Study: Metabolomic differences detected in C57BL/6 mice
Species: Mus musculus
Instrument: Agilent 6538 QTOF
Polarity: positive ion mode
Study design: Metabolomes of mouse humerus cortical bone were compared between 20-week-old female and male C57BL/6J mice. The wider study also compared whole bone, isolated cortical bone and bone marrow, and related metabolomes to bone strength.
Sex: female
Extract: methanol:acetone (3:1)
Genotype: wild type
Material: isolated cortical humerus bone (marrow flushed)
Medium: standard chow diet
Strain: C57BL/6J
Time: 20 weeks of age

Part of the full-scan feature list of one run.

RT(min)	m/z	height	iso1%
4.09	473.934	7.8e3	-
4.09	244.089	7.6e3	-
4.09	404.079	7.6e3	-
4.09	539.012	7.2e3	-
4.09	414.004	7.2e3	-
4.09	892.942	6.7e3	32
4.09	952.880	6.6e3	32
4.09	628.938	6.6e3	-
4.09	567.004	6.5e3	-
4.09	620.931	6.2e3	-
4.09	870.959	5.4e3	-
4.09	152.115	5.0e3	-
4.09	676.095	5.0e3	-
4.09	459.964	4.6e3	-
4.09	507.112	4.2e3	-
4.09	165.971	4.2e3	-
4.09	801.103	4.0e3	-
4.09	279.067	3.8e3	-
4.09	1099.874	3.8e3	-
4.09	400.028	3.5e3	-
4.09	723.963	3.2e3	-
4.09	648.051	3.2e3	-
4.09	619.130	3.1e3	-
4.09	979.998	3.0e3	-
4.09	841.007	3.0e3	-
4.09	598.952	2.9e3	-
4.09	547.019	2.8e3	-
4.09	872.956	2.7e3	-
4.09	1077.889	2.7e3	-
4.09	1126.996	2.6e3	-
4.09	720.057	2.6e3	-
4.09	1017.957	2.6e3	-
4.09	845.068	2.6e3	-
4.09	1164.950	2.4e3	-
4.09	1186.934	2.4e3	-
4.09	769.924	2.4e3	-
4.09	458.965	2.4e3	-
4.09	819.387	2.3e3	-
4.09	1111.063	2.2e3	-
4.09	694.430	2.1e3	-
4.09	742.041	1.9e3	-
4.09	1202.896	1.9e3	-
4.11	920.933	1.1e4	25
4.11	936.902	1.1e4	27
4.11	604.959	1.0e4	-
4.11	610.971	1.0e4	-
4.11	511.893	1.0e4	-
4.11	817.030	9.6e3	-
4.11	561.000	8.9e3	-
4.11	707.995	8.6e3	-
4.11	876.970	8.4e3	31
4.11	898.950	8.3e3	-
4.11	811.027	7.8e3	-
4.11	729.974	7.7e3	26
4.11	686.006	7.4e3	-
4.11	670.031	7.2e3	-
4.11	751.955	7.1e3	28
4.11	251.032	6.9e3	-
4.11	914.922	6.6e3	28
4.11	767.927	6.6e3	-
4.11	588.985	6.5e3	-
4.11	736.028	6.0e3	-
4.11	775.066	5.6e3	-
4.11	835.001	5.3e3	-
4.11	848.978	5.2e3	-
4.11	1083.899	5.0e3	34
4.11	437.983	4.7e3	-
4.11	745.950	4.5e3	-
4.11	813.019	4.4e3	-
4.11	904.956	4.2e3	-
4.11	774.069	4.2e3	-
4.11	422.003	3.9e3	-
4.11	930.897	3.8e3	-
4.11	487.169	3.6e3	-
4.11	451.958	3.5e3	-
4.11	674.865	3.5e3	-
4.11	332.217	3.4e3	-
4.11	819.029	3.3e3	-
4.11	1061.919	3.1e3	-
4.11	606.954	3.0e3	-
4.11	1039.938	2.8e3	-
4.11	443.987	2.7e3	-
4.11	1246.872	2.7e3	-
4.11	562.995	2.7e3	-
4.11	688.002	2.6e3	-
4.11	1001.984	2.6e3	-
4.11	475.935	2.6e3	-
4.11	783.902	2.6e3	-
4.11	908.915	2.5e3	-
4.11	1208.911	2.4e3	-
4.11	1142.968	2.0e3	-
4.11	910.915	2.0e3	-
4.11	1063.919	1.8e3	-
4.11	1141.857	1.8e3	-
4.11	1041.937	1.8e3	-
4.11	310.218	1.6e3	-
4.14	481.940	1.0e4	-
4.14	658.888	1.0e4	17
4.14	805.885	8.5e3	25
4.14	757.966	6.4e3	23
4.14	994.862	4.1e3	-
4.14	1067.924	3.9e3	-
4.14	900.947	3.9e3	-
4.14	513.893	3.6e3	-
4.14	968.851	3.2e3	-
4.14	521.927	3.2e3	-
4.14	1230.892	3.0e3	-
4.14	821.858	2.9e3	-
4.14	612.966	2.9e3	-
4.14	1101.873	2.7e3	-
4.14	652.406	2.5e3	-
4.14	980.887	2.4e3	-
4.14	1214.918	2.1e3	-
4.14	231.164	2.0e3	-
4.14	1217.793	1.4e3	-
4.16	553.881	7.2e3	-
4.16	847.867	5.2e3	-
4.16	686.899	4.2e3	-
4.16	257.114	3.8e3	-
4.16	104.958	3.7e3	-
4.16	996.862	3.5e3	-
4.16	1012.836	3.3e3	-
4.16	716.851	3.3e3	-
4.16	741.322	2.7e3	-
4.16	198.125	2.6e3	-
4.16	1026.810	2.3e3	-
4.16	1248.863	1.4e3	-
4.18	684.904	6.4e3	-
4.18	374.934	5.7e3	-
4.18	539.900	4.4e3	-
4.18	758.837	2.9e3	-
4.18	391.084	2.9e3	-
4.18	742.856	2.6e3	-
4.18	597.863	2.6e3	-
4.18	725.349	2.5e3	-
4.18	613.836	2.5e3	-
4.18	744.858	2.5e3	-
4.18	923.801	2.3e3	-
4.18	571.851	2.2e3	-
4.18	889.854	1.9e3	-
4.18	1112.779	1.6e3	-
4.18	1014.830	1.4e3	-
4.20	390.912	9.9e3	-
4.20	406.881	8.6e3	-
4.20	632.370	7.0e3	68
4.20	464.840	3.5e3	-
4.20	611.839	3.3e3	-
4.20	595.858	2.9e3	-
4.20	450.865	2.5e3	-
4.20	560.061	2.4e3	-
4.20	713.326	1.9e3	-
4.23	648.343	9.1e3	62
4.23	413.063	6.2e3	-
4.23	392.909	5.2e3	-
4.23	638.367	4.8e3	79
4.23	207.982	3.0e3	-
4.23	448.866	2.9e3	-
4.23	1257.721	2.8e3	68
4.23	147.087	2.8e3	-
4.23	630.378	2.1e3	-
4.23	259.887	2.0e3	-
4.23	243.915	1.8e3	-
4.23	925.793	1.6e3	-
4.25	408.882	4.4e3	-
4.25	131.959	2.9e3	-
4.25	774.805	2.3e3	-
4.27	646.352	4.3e3	59
4.27	486.026	3.8e3	-
4.27	597.855	2.3e3	-
4.27	466.836	2.1e3	-
4.27	647.865	1.9e3	-
4.27	158.092	1.9e3	-
4.27	1007.771	1.6e3	-
4.27	1253.742	1.5e3	-
4.29	537.906	8.0e3	-
4.29	509.150	5.4e3	-
4.29	521.927	3.8e3	-
4.29	758.828	3.7e3	-
4.29	582.974	2.9e3	-
4.29	668.925	2.8e3	-
4.29	606.954	2.7e3	-
4.29	907.823	2.4e3	-
4.29	905.827	2.3e3	-
4.29	627.814	2.2e3	-
4.29	1068.804	1.8e3	-
4.29	726.877	1.6e3	-
4.29	890.859	1.6e3	-
4.29	848.871	1.6e3	-
4.29	955.877	1.5e3	-
4.29	873.879	1.5e3	-
4.32	497.921	9.5e3	-
4.32	186.960	5.2e3	-
4.32	702.868	4.4e3	-
4.32	833.002	4.4e3	-
4.32	366.896	4.3e3	-
4.32	849.866	3.8e3	-
4.32	437.976	3.1e3	-
4.32	349.930	3.0e3	-
4.32	811.027	2.8e3	-
4.32	865.840	2.7e3	-
